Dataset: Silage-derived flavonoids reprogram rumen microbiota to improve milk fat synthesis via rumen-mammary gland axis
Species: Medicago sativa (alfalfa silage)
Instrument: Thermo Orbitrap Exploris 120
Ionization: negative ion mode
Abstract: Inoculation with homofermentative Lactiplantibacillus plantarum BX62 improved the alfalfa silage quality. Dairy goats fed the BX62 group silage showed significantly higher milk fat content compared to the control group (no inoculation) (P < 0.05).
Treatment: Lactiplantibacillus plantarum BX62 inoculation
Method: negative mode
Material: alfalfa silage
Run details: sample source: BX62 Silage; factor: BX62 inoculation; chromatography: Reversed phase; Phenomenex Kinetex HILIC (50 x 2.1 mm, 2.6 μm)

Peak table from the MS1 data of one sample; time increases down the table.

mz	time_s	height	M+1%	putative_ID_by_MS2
371.0969	158	9.7e6	19
131.0708	158	2.2e8	6	C6H11O3-
167.0343	158	6.1e7	8
236.0554	159	7.9e7	12	C11H10NO5-
177.0186	159	6.2e7	10
164.0710	159	2.5e7	-	C9H10NO2-
358.1756	159	9.0e6	19	C19H24N3O4-
202.1077	159	4.5e7	10	C9H16NO4-
429.1420	159	1.6e7	18
257.1384	159	1.4e7	14	C13H21O5-
197.0447	160	2.4e7	9	Syringic acid, C9H10O5 [M-H]-
137.0238	160	1.3e7	7	C7H5O3-
327.0716	161	6.8e7	15	C14H15O9-
281.0655	161	1.1e7	14	C13H13O7-
651.3209	161	1.0e7	29
579.2637	161	5.0e7	29	C26H43O14-
555.2195	161	1.9e7	26	C24H40ClO12-
351.1281	161	1.6e7	16	C14H23O10-
756.3057	161	1.2e7	38
255.1227	161	2.1e7	14	C13H19O5-
519.2427	161	1.2e7	25	C24H39O12-
750.3528	161	8.6e6	33
287.0661	162	5.3e7	15
770.3212	162	2.0e7	39
192.0658	162	9.8e6	-
487.1339	162	8.6e6	26
179.0342	163	1.5e7	11	C9H7O4-
206.0813	163	3.2e8	12
501.1496	163	3.6e7	25	C24H25N2O10-
445.2062	164	3.6e7	23	C21H33O10-
481.1811	164	2.0e7	26
636.2639	164	1.5e7	38
421.1618	164	1.3e7	13
89.0240	164	7.8e7	-	C3H5O3-
172.0972	164	3.4e7	8
303.1800	164	4.2e7	16
593.1491	164	1.7e7	34	Vicenin 2, C27H30O15 [M-H]-
121.0289	165	1.7e7	-
267.0863	165	1.4e7	16
130.0868	165	1.0e7	-	C6H12NO2-
230.1024	165	8.0e7	11
212.0919	165	5.0e7	11	C10H14NO4-
420.1793	165	6.1e7	20	C17H30N3O7S-
281.1384	165	1.6e7	15	C15H21O5-
197.0811	165	1.5e7	11	C10H13O4-
223.0239	165	1.0e7	12	C10H7O6-
517.1545	166	3.1e7	23	C22H29O14-
121.0289	166	3.5e7	-
275.1026	166	2.8e7	17
529.1908	167	1.5e7	24	C24H33O13-
473.1283	167	8.9e6	24	C20H25O13-
165.0549	168	5.7e8	10
239.0914	168	4.0e7	13	C12H15O5-
147.0445	168	1.6e7	11	C9H7O2-
331.1174	168	1.1e7	18
121.0289	168	6.6e7	-
679.2596	168	2.6e7	38
225.1123	169	4.7e7	13	C12H17O4-
563.1387	169	2.8e7	26	C26H27O14-
371.0967	169	7.2e7	18	6-(3-benzoyloxy-2-hydroxypropoxy)-3,4,5-trihydroxyoxane-2-carboxylic acid, C16H20O10 [M-H]-
639.1908	169	3.0e7	32	C29H35O16-
236.0918	169	2.1e7	14
252.0503	169	9.6e6	11	C11H10NO6-
237.0394	170	1.8e8	12
121.0289	170	8.6e7	8
443.1180	170	1.1e7	20	C19H23O12-
494.0867	170	1.0e7	47
228.0867	171	9.5e6	10	C10H14NO5-
202.1075	172	2.6e8	10	C9H16NO4-
215.0915	172	1.1e8	10	C10H15O5-
89.0240	172	7.6e7	-	C3H5O3-
447.0915	172	2.2e7	23
201.1123	172	9.8e6	16
251.0550	172	9.0e6	13
264.0866	172	6.1e7	15
305.0687	172	4.5e7	12	C12H17O7S-
197.0810	172	1.6e7	11	C10H13O4-
348.1471	172	9.2e6	16	C15H26NO6S-
225.0758	172	1.5e8	12
349.0580	173	6.4e8	15
246.0761	173	2.6e7	-	C13H12NO4-
157.0863	173	2.2e7	8	C8H13O3-
314.1133	173	9.9e6	18
295.0480	173	9.2e6	-	C10H15O8S-
135.0447	174	8.0e7	8
533.1281	174	1.4e7	25
195.0653	174	6.1e8	11
391.1383	174	1.9e7	26
375.1431	174	1.3e7	23
571.2164	174	1.2e7	32	C30H35O11-
385.1151	175	3.8e7	15
93.0342	175	6.6e7	6
297.0366	175	1.2e7	14
585.1957	175	1.0e7	30	C30H33O12-
137.0236	176	1.9e9	8
283.1538	176	1.3e7	16
389.1224	176	6.2e7	21	C20H21O8-
711.1649	176	9.7e6	97
223.0602	177	2.2e7	12
667.1849	177	1.2e7	28	C30H35O17-
516.0995	177	1.1e8	52
387.0916	177	2.6e7	16
1033.2061	177	1.0e7	56
397.1862	177	2.2e7	22	C21H25N4O4-
687.2757	178	8.8e6	38
217.1071	179	2.2e7	11	C10H17O5-
473.1911	179	9.4e6	27
245.0920	179	4.3e8	14
236.0917	179	2.7e8	13
501.0943	179	8.7e7	52
579.1710	179	8.4e7	28	C28H27N4O10-
262.1106	179	3.8e7	12	C11H20NO4S-
526.1810	179	3.4e7	28
203.0817	179	3.4e7	13
289.0817	179	2.9e7	16	C14H13N2O5-
1003.1956	179	1.1e7	46
306.1003	179	1.0e7	16
596.1903	179	9.4e6	35
387.1069	179	8.6e6	18
279.1225	179	4.0e7	17	C15H19O5-
197.0810	180	3.5e7	11	C10H13O4-
247.1539	180	9.1e7	13
486.5907	180	4.9e7	35
973.1851	180	1.1e7	47
565.1554	180	8.8e6	30
537.2432	180	8.7e6	34
275.0661	180	3.3e7	14	C13H11N2O5-
405.1747	180	9.3e6	19	C18H29O10-
204.0657	181	4.8e7	13
163.0393	181	1.5e7	10
405.1537	181	1.2e7	24	C21H25O8-
193.0497	181	4.9e7	11
623.1232	181	2.6e7	28	C27H27O17-
173.0811	181	1.5e7	9	Suberic acid, C8H14O4 [M-H]-
221.0843	181	8.7e6	11	C9H17O4S-
285.1694	182	1.5e7	17
491.1750	182	1.2e7	22
153.0185	183	7.4e8	8
789.2215	183	9.5e7	39	C37H41O19-
261.1331	183	1.3e7	13
329.0265	183	1.2e7	15
301.0340	184	3.1e7	14
259.1539	184	1.6e7	14	C13H23O5-
433.1695	184	1.0e7	22	C19H29O11-
421.0758	184	9.7e6	49
159.1018	184	9.3e6	9	C8H15O3-
623.1591	184	4.5e7	30	C28H31O16-
345.1075	184	1.1e7	19	C17H17N2O6-
513.1958	184	8.8e6	31
101.0603	184	9.6e6	-
315.1799	185	1.5e7	18	C16H27O6-
275.1025	185	1.0e7	19
515.1174	185	9.3e6	25	C25H23O12-
443.0889	185	7.4e7	45
239.1278	185	5.7e7	14	C13H19O4-
887.1852	185	4.3e7	45
203.1279	185	2.1e7	11
555.2215	186	1.5e7	34	C30H35O10-
481.0757	186	1.4e7	26	C24H17O11-
406.0705	186	1.0e7	44
387.1642	186	8.6e6	21	C18H27O9-
357.1326	186	2.3e7	24	C20H21O6-
325.0915	187	3.7e7	17	C15H17O8-
471.0838	187	4.9e7	46
516.0994	188	1.5e8	50
217.1071	188	3.6e7	10	C10H17O5-
491.1751	188	2.1e7	22	C21H31O13-
593.1489	188	1.6e7	30	C27H29O15-
319.2112	188	1.3e7	-
1033.2059	188	1.2e7	55
409.0428	188	1.1e7	14	C14H17O12S-
361.1641	188	1.9e7	22	C20H25O6-
607.1282	188	1.3e7	30
333.0601	188	9.7e6	18	C16H13O8-
505.0967	188	1.5e8	26	C23H21O13-
359.1483	188	1.6e7	22
621.1800	188	9.9e6	35	C29H33O15-
329.1380	189	1.9e7	22	C19H21O5-
271.1539	189	3.5e7	16	C14H23O5-
499.1438	189	1.2e7	25	C22H27O13-
261.1331	189	1.1e7	14	C12H21O6-
361.2214	189	5.3e7	20	C18H33O7-
428.0836	190	9.0e7	42
857.1747	190	5.9e7	41
317.1128	190	1.6e7	17	C16H17N2O5-
501.0943	190	1.7e8	52
513.1956	190	6.8e7	26	C24H33O12-
229.1434	190	5.5e7	13	C12H21O4-
292.1211	190	1.4e7	13	C12H22NO5S-
551.1384	190	1.2e7	30	C25H27O14-
1003.1954	190	1.6e7	47
583.2164	191	2.6e7	34
447.0914	191	3.6e7	23
217.1435	191	1.4e7	12	C11H21O4-
563.1385	191	1.6e7	27	C26H27O14-
283.0845	191	1.4e7	13	C10H19O7S-
399.0803	191	1.2e7	34
585.2320	191	1.1e7	36	C31H37O11-
317.0653	191	1.0e7	21
185.0810	192	2.0e7	10	C9H13O4-
287.1486	192	3.9e8	16	C14H23O6-
403.1591	192	1.8e7	18	C18H27O10-
973.1850	192	1.1e7	-
736.3312	192	8.8e6	74
373.1274	193	1.0e7	25	C20H21O7-
486.0890	193	1.3e8	49
121.0287	193	5.0e7	-
281.1382	193	1.6e7	17	C15H21O5-
632.2841	193	1.4e7	71
241.1070	193	3.0e7	13
334.1679	193	2.0e7	16	C15H28NO5S-
567.1334	194	8.8e6	28	C25H27O15-
413.0784	194	8.0e7	42
231.1227	194	3.5e7	13	C11H19O5-
329.0897	194	3.1e7	11
403.1744	194	1.9e7	25	C22H27O7-
827.1644	194	4.2e7	41
641.2058	194	2.8e7	33	C29H37O16-
176.0677	194	1.5e7	10
353.1012	194	1.1e7	21
121.0289	195	4.6e8	8
320.0993	195	1.0e7	31
521.1279	195	3.3e8	26	C24H25O13-
179.0341	195	3.0e7	10	C9H7O4-
319.0842	195	8.5e6	17	C13H19O7S-
229.1434	195	4.7e7	13	C12H21O4-
248.1314	195	1.2e7	13	C11H22NO3S-
809.2994	195	9.5e6	47
371.1118	195	8.9e6	23	C20H19O7-
295.0628	196	1.6e7	28
258.0915	196	9.9e6	28
591.1332	196	1.7e8	30	C27H28O15 [M-H]-
359.2058	196	1.1e7	-	C18H31O7-
398.0731	196	7.7e7	41
797.1541	196	1.9e7	42
614.2485	197	2.5e7	42
411.1312	197	2.1e8	20
317.1955	197	1.3e7	18	C16H29O6-
401.1588	198	2.9e7	25	C22H25O7-
187.0967	198	1.8e8	10	Azelaic acid, C9H16O4 [M-H]-
231.1591	198	1.3e8	13	C12H23O4-
501.1594	198	2.6e7	25	C22H29O13-
537.1229	199	1.4e8	26	C24H25O14-
471.0839	199	5.6e7	46
352.1749	199	4.2e7	20
245.1382	199	3.3e7	12	C12H21O5-
583.1990	199	1.9e7	28
479.0995	199	1.6e7	51
243.1227	199	1.8e8	13
301.0341	199	4.7e7	17
771.2113	199	4.1e7	43	C37H39O18-
209.0810	200	9.6e6	15	C11H13O4-
655.3052	200	8.7e6	76
329.1592	200	3.7e7	17	C16H25O7-
173.1175	201	8.1e7	10	C9H17O3-
185.1175	201	2.1e7	12	C10H17O3-
273.1696	201	1.3e7	-	C14H25O5-
363.0738	202	1.2e8	16	C14H19O9S-
343.2109	202	9.6e7	20	C18H31O6-
582.2767	202	3.6e7	62
341.1953	202	1.1e7	18	C18H29O6-
263.1277	202	1.3e7	16
641.2064	202	1.0e7	34	C29H37O16-
598.2537	202	2.6e7	38
536.2532	202	1.7e7	58
533.1645	202	1.5e7	30	C26H29O12-
551.2582	203	1.9e8	61
517.1908	203	5.1e7	27	C23H33O13-
1103.5237	203	1.1e7	77
383.0679	203	2.7e7	44
347.0756	203	1.7e7	20	C17H15O8-
283.0600	203	8.8e6	18
413.0784	203	3.4e7	41
463.2246	203	1.1e7	49
121.0289	204	3.7e7	-
478.2295	204	9.7e7	52
589.2842	204	6.4e7	61
957.4660	204	1.1e7	55
663.2267	204	9.7e6	35
827.1645	204	9.6e6	42
559.2741	204	9.1e6	64
231.1591	205	1.6e7	14	C12H23O4-
253.0494	205	1.6e7	16
516.2557	205	1.0e7	54
574.2791	205	9.8e7	61
121.0289	205	6.9e7	8
193.0497	205	6.6e7	10	C10H9O4-
1089.5446	205	9.9e6	69
267.1226	205	1.3e8	16	C14H19O5-
223.1329	205	4.3e7	14	C13H19O3-
331.0445	205	4.2e7	18
299.1850	205	1.8e7	19	C16H27O5-
427.1261	205	1.3e7	16
229.1434	205	1.2e7	14	C12H21O4-
535.2529	205	1.1e7	-
315.0495	206	3.8e8	18
329.0289	206	3.9e7	16	C16H9O8-
345.2267	206	3.3e7	19
225.1122	206	3.0e7	14
285.0754	206	1.2e7	15
667.2218	206	1.2e7	35
245.1383	206	1.8e7	14
588.2765	206	8.5e6	58
582.2575	207	1.1e7	36
301.0340	207	9.7e7	16
501.2504	207	3.0e7	55
399.1642	207	1.9e7	19
333.1073	207	9.2e6	30
411.1312	208	1.0e8	18
299.0184	208	3.3e7	-
269.1382	208	3.0e7	15
943.4871	208	1.0e7	56	C47H75O19-
558.2662	208	1.6e7	60
303.2163	208	1.5e7	19	C16H31O5-
587.0809	208	1.4e7	33
571.0859	209	1.3e8	34
629.2572	209	1.8e7	37
493.2346	209	1.2e7	55
697.1780	209	1.0e7	36
285.0390	209	6.9e8	16
398.0731	209	4.2e7	42
785.2261	209	1.6e7	40
566.2819	209	1.0e7	62
627.1367	209	9.1e6	32
581.2868	210	1.2e8	62
269.1745	210	1.1e7	16	C15H25O4-
1103.5604	210	9.3e6	68
341.0894	210	9.8e7	13
615.1118	210	2.3e7	36
797.1536	210	1.4e7	40
574.2579	210	1.3e7	69
227.1278	210	8.3e7	13
243.1226	210	2.1e7	13	C12H19O5-
513.1592	210	1.5e7	26
229.1434	211	5.2e7	12
73.2384	211	1.2e7	-
508.2394	211	1.1e7	60
559.2163	211	1.1e7	30
329.0649	211	1.1e9	19
659.1377	212	2.8e8	38
695.1143	212	8.2e7	36	C34H28ClO14-
314.0414	212	1.2e7	-
149.0601	212	4.7e7	9	C9H9O2-
392.0603	212	1.9e7	21
795.4139	212	1.7e7	51
722.1332	212	1.7e7	41
397.2030	212	8.6e7	43
201.1123	212	8.1e7	11
495.1885	212	3.1e7	26
508.2582	212	2.8e7	53
269.1382	213	3.5e7	17	C14H21O5-
413.1469	213	1.1e7	18
271.0600	213	3.0e7	16
675.1327	213	8.6e6	43
667.2230	214	2.1e7	34
345.0598	214	1.8e7	20	C17H13O8-
681.1436	214	1.2e7	35
383.0677	214	1.1e7	38
629.1276	214	4.4e7	36
665.1043	214	1.6e7	36
594.2581	214	1.5e7	63
223.1329	215	1.0e7	12	C13H19O3-
267.1226	215	5.4e7	14
517.1907	215	2.4e7	25	C23H33O13-
301.2006	215	1.8e7	19
362.0498	215	1.3e7	16
435.2293	215	1.2e7	51
299.0546	215	9.0e8	17
599.1171	215	1.5e8	33
635.0937	215	3.8e7	34
245.1383	215	2.4e7	11	C12H21O5-
507.2505	215	2.1e7	55
284.0309	215	1.4e7	-
335.0311	215	1.0e7	19
255.1591	215	9.9e6	12	C14H23O4-
679.2763	215	9.8e6	78
331.1173	216	1.1e7	21
315.0496	217	1.1e8	18	C16H11O7-
615.1121	217	2.4e7	35
255.1226	217	9.3e6	13	C13H19O5-
581.2506	217	8.8e6	67
781.4348	217	1.6e7	43
420.2239	217	1.2e7	48
115.0759	217	5.4e7	7
413.2162	217	2.0e7	41
569.1067	217	1.9e7	36
313.0340	217	1.5e7	-	C16H9O7-
273.1695	217	8.8e6	17	C14H25O5-
493.2346	218	2.2e7	59
585.1015	218	2.4e7	36
331.0444	218	2.0e7	15
591.2422	218	1.2e7	59
269.0442	218	1.2e9	16
539.0962	218	5.2e7	33
763.2861	218	1.3e7	78
601.0963	218	1.1e7	36
555.0909	219	1.4e8	32
283.0236	219	2.7e7	-	C15H7O6-
303.2162	219	2.3e7	17	C16H31O5-
375.0736	219	2.2e7	17	C15H19O9S-
